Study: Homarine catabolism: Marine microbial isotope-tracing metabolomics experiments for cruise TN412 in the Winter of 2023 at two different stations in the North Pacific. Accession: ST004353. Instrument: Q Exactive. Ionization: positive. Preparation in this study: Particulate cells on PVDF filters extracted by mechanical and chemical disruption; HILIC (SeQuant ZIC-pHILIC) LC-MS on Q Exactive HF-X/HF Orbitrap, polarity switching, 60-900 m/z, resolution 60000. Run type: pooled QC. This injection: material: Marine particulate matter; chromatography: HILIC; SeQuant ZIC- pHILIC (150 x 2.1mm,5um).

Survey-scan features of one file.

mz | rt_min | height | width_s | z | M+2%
258.170 | 1.75 | 4.4e4 | 18 | - | -
144.138 | 1.75 | 4.3e4 | 13 | - | -
311.170 | 1.75 | 3.4e4 | 9 | - | -
241.143 | 1.75 | 3.3e4 | 13 | - | -
96.045 | 1.75 | 3.2e4 | 17 | - | -
184.133 | 1.75 | 2.9e4 | 12 | - | -
210.170 | 1.77 | 7.0e4 | 7 | - | -
209.139 | 1.77 | 4.5e4 | 7 | - | -
117.091 | 1.77 | 3.7e4 | 18 | - | -
229.144 | 1.77 | 3.3e4 | 18 | - | -
284.186 | 1.77 | 3.1e4 | 22 | - | -
328.197 | 1.78 | 1.7e5 | 11 | - | -
193.144 | 1.78 | 1.6e5 | 8 | 1 | -
343.136 | 1.78 | 9.7e4 | 10 | - | -
105.045 | 1.78 | 4.4e4 | 156 | - | -
143.086 | 1.78 | 4.3e4 | 20 | - | -
340.268 | 1.78 | 3.3e4 | 8 | - | -
142.098 | 1.78 | 2.8e4 | 8 | - | -
388.254 | 1.80 | 2.9e5 | 14 | 1 | -
121.065 | 1.80 | 2.0e5 | 16 | - | -
321.155 | 1.80 | 1.5e5 | 9 | - | -
171.138 | 1.80 | 1.2e5 | 12 | - | -
156.138 | 1.80 | 9.2e4 | 12 | - | -
172.133 | 1.80 | 8.9e4 | 18 | - | -
267.123 | 1.80 | 8.0e4 | 17 | - | -
186.149 | 1.80 | 5.7e4 | 5 | - | -
424.185 | 1.80 | 4.8e4 | 9 | - | -
225.112 | 1.80 | 4.8e4 | 14 | - | -
141.091 | 1.80 | 4.1e4 | 17 | - | -
270.170 | 1.80 | 4.1e4 | 9 | - | -
246.170 | 1.80 | 3.7e4 | 14 | - | -
112.062 | 1.80 | 3.6e4 | 29 | - | -
153.128 | 1.80 | 3.5e4 | 17 | - | -
239.113 | 1.80 | 3.5e4 | 9 | - | -
212.164 | 1.80 | 3.1e4 | 14 | - | -
127.112 | 1.80 | 3.0e4 | 23 | - | -
366.212 | 1.81 | 1.7e5 | 9 | 1 | -
184.170 | 1.81 | 1.5e5 | 16 | - | -
135.102 | 1.81 | 1.1e5 | 9 | - | -
187.097 | 1.81 | 4.3e4 | 9 | - | -
